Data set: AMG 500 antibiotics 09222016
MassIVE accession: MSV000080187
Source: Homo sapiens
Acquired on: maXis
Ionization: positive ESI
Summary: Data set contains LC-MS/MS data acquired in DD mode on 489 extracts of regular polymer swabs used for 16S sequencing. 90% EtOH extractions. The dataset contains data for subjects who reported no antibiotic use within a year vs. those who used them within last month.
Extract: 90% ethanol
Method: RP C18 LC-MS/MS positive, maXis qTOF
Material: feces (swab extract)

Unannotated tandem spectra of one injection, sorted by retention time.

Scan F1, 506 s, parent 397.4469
strong (>30%): 397.4458
medium (5-30%): 83.0711 93.0940 97.0890 97.1253 109.0913 119.1150 123.1107 123.1462 133.1377 135.1473 147.1163 147.1472 177.1717 187.1946 191.2293 313.3317 395.4380
weak (<5%): 83.1053 95.1099 99.1049 121.1349 129.1054 137.1304 151.1468 163.1692 174.1428 176.1979 215.2334 225.2176 229.2571 231.2368 251.2387 284.3217 295.3068 311.3572

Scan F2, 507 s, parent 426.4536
strong (>30%): 165.1322
medium (5-30%): 81.0902 95.1103 109.1283 119.1146 121.1300 131.1196 135.1129 137.1315 137.1698 139.1089 149.1337 159.1566 163.1526 166.1359 177.1357 179.1514 191.1563 201.1757 203.1561 205.1712 219.1939 231.1970 424.4789 426.4559
weak (<5%): 79.0743 83.1084 123.1501 136.1194 145.1053 172.1339 190.1459

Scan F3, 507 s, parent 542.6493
strong (>30%): 524.6352
medium (5-30%): 272.3250 506.6190 525.6387 542.6503
weak (<5%): 526.6429

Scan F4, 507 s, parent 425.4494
strong (>30%): 81.0904 165.1333
medium (5-30%): 93.0944 95.1101 109.1298 118.1025 119.1147 123.1495 128.0969 135.1127 135.1522 137.1646 143.1246 146.1100 163.1539 166.1373 173.1356 175.1166 175.1527 177.1363 189.1370 190.1528 191.1555 203.1599 205.1730 219.1944 233.2161 401.4329 423.4768 425.4445
weak (<5%): 149.1353 161.1729 164.1239 186.1510 201.1748 245.1877

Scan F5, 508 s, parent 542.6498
strong (>30%): 524.6341 525.6379
medium (5-30%): 272.3258 542.6487
weak (<5%): 526.6403

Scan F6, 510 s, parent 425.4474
strong (>30%): 165.1319
medium (5-30%): 81.0911 95.1086 109.1284 121.1337 137.1302 137.1701 149.1328 161.1353 177.1337 187.1573 191.1543 201.1763 203.1561 205.1712 231.1926 423.4730 425.4455
weak (<5%): 97.1243 121.0958 123.1474 133.1375 136.1220 166.1364 171.1622 173.1809 185.1394 204.1657

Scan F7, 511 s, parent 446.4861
strong (>30%): 428.4716
medium (5-30%): 109.1302 137.0948 139.1108 151.1103 161.0997 164.1223 165.1309 175.1205 176.1274 177.1356 189.1400 191.1526 193.1322 203.1555 204.1615 205.1726 217.1754 429.4780 446.4832
weak (<5%): 135.1129 188.1301 190.1461 307.3822 430.4785

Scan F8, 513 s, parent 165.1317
strong (>30%): 165.1317
medium (5-30%): 79.0768 81.0904 109.1282 122.1052 138.1387
weak (<5%): 137.1295

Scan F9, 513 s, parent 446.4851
strong (>30%): 428.4705
medium (5-30%): 151.1119 161.0996 164.1237 165.1310 175.1186 176.1262 177.1361 189.1353 190.1427 191.1525 203.1579 204.1624 205.1730 217.1742 429.4735 446.4815
weak (<5%): 83.1050 136.1221 179.1138 188.1281 231.1962 427.4623

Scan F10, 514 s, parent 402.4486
strong (>30%): 137.0954 402.4497
medium (5-30%): 97.1258 108.0820 121.0933 136.0856 138.0984 177.1360
weak (<5%): 90.0671 99.1341 102.0820 107.1140 121.1282 132.1181 139.1118 149.1296 150.1088 161.1372 163.1166 165.1247 171.1823 178.1381 180.2267 205.1736 383.4565 400.4709

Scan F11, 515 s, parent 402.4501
strong (>30%): 137.0937 402.4496
medium (5-30%): 132.1218 136.0853 177.1370 249.1934 400.3372
weak (<5%): 96.0737 97.1251 108.0833 116.9605 123.1493 129.1002 134.1039 135.1157 138.1045 139.1069 142.1093 149.0989 150.1038 168.0950 182.1409 183.1635 191.1550 193.1503 231.2008 233.1889 239.2281 359.3712 400.4305 400.4845

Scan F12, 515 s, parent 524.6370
strong (>30%): 99.0096 282.3511
medium (5-30%): 79.0736 80.0681 82.0850 83.1061 91.0999 95.1099 97.1231 111.0571 117.0188 119.0742 121.1264 125.1611 149.1705 179.1921 198.2439 206.2338 216.2114 231.2002 236.2968 245.1999 264.1951 282.3138 283.3478 295.2764 296.2875 413.4343 431.5224 463.5013 504.5842 505.1882 507.0409 522.5911 522.7146

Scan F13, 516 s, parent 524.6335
strong (>30%): 99.0106 282.3496 506.6183
medium (5-30%): 90.0868 117.0249 157.1445 160.1148 231.1795 245.2103 247.3000 250.3140 260.2606 270.3095 283.3455 347.4229 521.5946 522.4857 522.7502
weak (<5%): 80.0816 83.1059 85.1208 95.0730 136.1491 150.1785 171.1561 179.2277 186.1345 193.2432 203.1474 262.8779 298.3556 396.4732 407.4821 439.4809 509.3785 524.6363

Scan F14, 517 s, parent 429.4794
strong (>30%): 165.1315 429.4800
medium (5-30%): 163.1521 164.1240 166.1364 177.1343 179.1518 191.1543 205.1719 219.1925 427.4616
weak (<5%): 135.1146 149.1344 167.1125

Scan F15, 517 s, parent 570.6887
strong (>30%): 552.6719 553.6774 570.6870
medium (5-30%): 81.0905 95.1092 107.1118 109.1285 119.1126 127.1450 136.1155 143.1212 145.1420 163.1876 171.1591 268.3304 282.3408 286.3462 534.6519 550.5526 552.5593 552.5760 554.6773 567.7081 568.7034
weak (<5%): 123.1452 131.1163 169.1389 173.1786 181.1473 183.1656 209.2139 222.2024 269.3073 283.3526 310.3515 567.5859

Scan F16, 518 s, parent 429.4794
strong (>30%): 165.1319 429.4792
medium (5-30%): 135.1134 137.1305 149.1332 163.1526 164.1236 166.1360 177.1345 179.1487 191.1540 205.1728 219.1927 427.4603
weak (<5%): 81.0908 83.1057 109.1294 201.1767 203.1580 317.3261

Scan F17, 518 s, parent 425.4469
strong (>30%): 165.1315 425.4467
medium (5-30%): 81.0927 82.0957 83.1078 95.1085 97.1264 109.1293 123.1473 137.1311 137.1659 149.1324 149.1708 163.1517 164.1236 166.1349 177.1333 187.1608 203.1556 205.1745 219.1922 231.1925 233.2076 423.4640
weak (<5%): 122.1021 136.1226 163.1160 173.1395 179.1512 203.1960

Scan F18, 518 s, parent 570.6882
strong (>30%): 552.6728 553.6730 570.6909
medium (5-30%): 81.0913 83.1095 86.0812 95.1093 109.1292 121.1316 191.1889 254.3138 268.3340 302.3785 308.3693 534.6112 534.6620 535.6705 554.6774 567.7211
weak (<5%): 123.1470 171.1595 177.2081 510.6139 567.6665

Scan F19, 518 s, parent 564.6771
strong (>30%): 310.3877 564.6762
medium (5-30%): 270.3102 282.3474 283.3463 410.5015 518.6612 519.6653
weak (<5%): 81.0908 95.1121 101.0852 115.0830 119.1150 134.1155 165.1322 183.1639 210.2389 222.2406 252.2961 265.3191 271.3116 311.3635 336.4139 362.4235 411.5004 515.4471 520.6642 544.5591 561.4612 561.6643

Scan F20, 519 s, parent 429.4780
strong (>30%): 165.1312 429.4785
medium (5-30%): 149.1348 163.1523 164.1227 166.1356 177.1341 191.1541 205.1729 427.4612
weak (<5%): 81.0894 83.1058 95.1102 121.1331 137.1292 179.1503 203.1573

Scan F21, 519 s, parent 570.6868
strong (>30%): 552.6690 553.6769 570.6855
medium (5-30%): 109.1284 119.1154 123.1471 205.2109 286.3419 534.6555 535.6575 567.6918 568.5685 568.7048
weak (<5%): 81.0903 95.1096 97.1251 99.0093 161.1723 177.2103 328.3790

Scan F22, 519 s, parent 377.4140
strong (>30%): 81.0900 125.1655 157.1400 171.1620 183.1633 251.2416 252.2460 253.2628 293.3000 377.4133
medium (5-30%): 83.1048 89.0801 109.1274 119.1159 122.1451 126.1675 129.1022 141.1025 142.1066 145.1402 159.1555 163.1161 165.1124 168.1278 197.1761 207.2623 209.1882 211.2020 227.2420 236.2111 241.2641 271.2866 281.3062 283.3109 295.3014 375.3939

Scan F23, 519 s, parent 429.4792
strong (>30%): 165.1320 429.4776
medium (5-30%): 83.1066 149.1342 163.1522 164.1228 166.1351 177.1347 179.1519 191.1553 205.1734 219.1925 427.4603
weak (<5%): 135.1144 137.1297 233.2117

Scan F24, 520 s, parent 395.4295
strong (>30%): 395.4294
medium (5-30%): 81.0916 97.0890
weak (<5%): 83.1059 87.0701 93.0931 95.1110 99.1056 105.0632 109.0917 109.1292 121.1340 125.1623 133.1341 147.1534 149.1697 150.1780 151.1432 157.1352 181.1093 193.2466 205.2175 211.2026 225.2192 241.2196 241.2528 249.2230 250.2332 251.2334 253.2643 268.2499 293.2955 311.3030 321.7484 393.3008 393.4474

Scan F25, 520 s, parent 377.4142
strong (>30%): 125.1617 377.4148
medium (5-30%): 97.1273 99.0071 105.0970 109.1307 118.1045 129.1045 137.1663 142.1114 143.1243 145.1360 146.1458 155.1241 158.1457 169.1284 169.1498 183.1621 185.1773 191.2257 195.1645 196.1678 208.2026 210.1938 211.2008 223.2007 224.2080 227.2539 236.2725 237.2232 251.2476 252.2504 253.2585 291.2715 293.3020 375.2549

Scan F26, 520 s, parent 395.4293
strong (>30%): 395.4285
medium (5-30%): 81.0908 97.0901 125.1631 393.3059 393.4134
weak (<5%): 83.1065 107.0765 109.0929 117.0966 121.0897 123.1465 126.1652 128.0799 131.0976 137.1624 145.1380 148.1292 151.1907 155.1212 157.1378 167.1237 191.2243 199.1921 200.1967 203.1916 211.2060 215.2287 224.1933 251.2436 271.2671 275.2405 299.3576 311.3141 315.3551 393.2372

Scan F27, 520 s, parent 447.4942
strong (>30%): 135.1140 163.1154 165.1317 429.4806 447.4897
medium (5-30%): 81.0920 83.0098 83.1071 97.1264 99.0084 107.1121 109.0921 109.1283 111.1069 121.0931 121.1277 137.1289 139.1116 149.1705 153.1304 166.0996 166.1349 181.1304 188.1297 190.1422 202.1496 203.1557 217.1748 219.1920 231.1967 417.4735 427.4750 428.4706 430.4775 445.3563 445.4742

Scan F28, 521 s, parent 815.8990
strong (>30%): 311.3714
medium (5-30%): 312.3744 813.8099

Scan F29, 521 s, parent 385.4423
strong (>30%): 97.0890 109.0919 385.4410
medium (5-30%): 81.0905 95.1100 109.1314 110.0978 119.1135 121.1339 123.1110 163.1523 231.2357 247.3041 367.4481 383.4247
weak (<5%): 78.9693 83.1059 93.0931 97.1269 133.1373 135.1495 145.1358 147.1515 149.1336 157.1412 177.1703 185.1818 189.2097 191.2255 201.2102 214.2218 327.3852 368.4296 383.3860 383.4612

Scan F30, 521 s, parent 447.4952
strong (>30%): 165.1320 429.4778 447.4929
medium (5-30%): 81.0895 83.0105 95.1084 107.1109 135.1147 149.1344 163.1149 164.1232 166.1348 205.1756 401.4752 428.4727 430.4824 445.4776
weak (<5%): 136.1193 137.1627 181.1285 203.1550 204.1625 417.4744 427.4574

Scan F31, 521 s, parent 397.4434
strong (>30%): 97.0885 395.4281 397.4435
medium (5-30%): 81.0903 83.1069 107.1107 109.0940 125.1619 157.1387
weak (<5%): 79.0770 117.0978 176.1951 183.1603 257.3010

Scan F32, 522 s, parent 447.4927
strong (>30%): 135.1128 165.1313 429.4788 447.4927
medium (5-30%): 107.1120 137.1314 138.1015 139.1105 163.1152 166.1345 181.1338 205.1685 401.4766 428.4695 430.4806 445.4707
weak (<5%): 79.0748 95.1069 137.0942 140.1149 164.1195 193.1313 385.4443

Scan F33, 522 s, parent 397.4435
strong (>30%): 97.0891 125.1636 395.4295 397.4421
medium (5-30%): 81.0898 83.0683 83.1059 109.0913 123.1104 123.1457 126.1686 141.1069 143.1218 145.1359 157.1479 213.2140 271.2679 377.4159
weak (<5%): 87.0646 93.0947 109.1236 133.1262 138.1691 144.0914 147.1138 151.1845 162.1677 172.1658 189.2090 225.2294 395.3043

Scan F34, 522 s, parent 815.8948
strong (>30%): 311.3704
medium (5-30%): 99.0091 312.3739 385.4387 813.8056

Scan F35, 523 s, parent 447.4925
strong (>30%): 135.1137 165.1305 429.4769 447.4915
medium (5-30%): 81.0900 83.1067 97.1237 107.1109 111.1430 137.0990 139.1094 149.1288 153.1304 163.1156 166.1349 177.1337 181.1303 205.1705 385.4420 401.4731 428.4746 430.4811
weak (<5%): 95.1097 191.1520 307.3799 445.3519

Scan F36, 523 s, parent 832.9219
strong (>30%): 311.3698
medium (5-30%): 264.3323 283.3330 284.3360 312.3737 832.9294
weak (<5%): 385.4410

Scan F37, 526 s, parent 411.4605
strong (>30%): 97.0884 109.0917 411.4591
medium (5-30%): 95.1066 107.1109 110.0935 121.0560 121.0939 133.1307 145.0996 145.1351 147.1159 159.1543 173.1377 197.1673 229.2529 255.2672 281.2953 299.3069 313.3279 409.4431
weak (<5%): 81.0926 83.1036 94.0965 97.1223 101.8772 110.1329 146.1069 149.1697 151.1484 155.0927 167.1269 185.1776 205.1757 225.2167 257.2531

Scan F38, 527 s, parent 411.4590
strong (>30%): 109.0904 411.4570
medium (5-30%): 83.1087 97.0869 97.1232 119.1155 121.0917 121.1303 123.1097 177.1624 409.4413
weak (<5%): 80.0544 80.0754 82.0920 85.1196 93.0932 98.0903 115.0817 120.1190 123.1439 135.1093 147.1541 164.1494 187.1942 191.1476 193.9206 199.2041 209.1886 227.2463 253.2552 273.2843 283.3110 295.3185 313.3295 329.3945 393.4416

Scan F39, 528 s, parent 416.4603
strong (>30%): 151.1100 416.4606
medium (5-30%): 150.1024 152.1148 191.1492
weak (<5%): 122.0991 123.1084 164.1225 177.1310 205.1716

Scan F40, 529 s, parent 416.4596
strong (>30%): 151.1097 416.4597
medium (5-30%): 150.1022 152.1139 191.1497
weak (<5%): 123.1078 177.1306 192.1542 205.1681
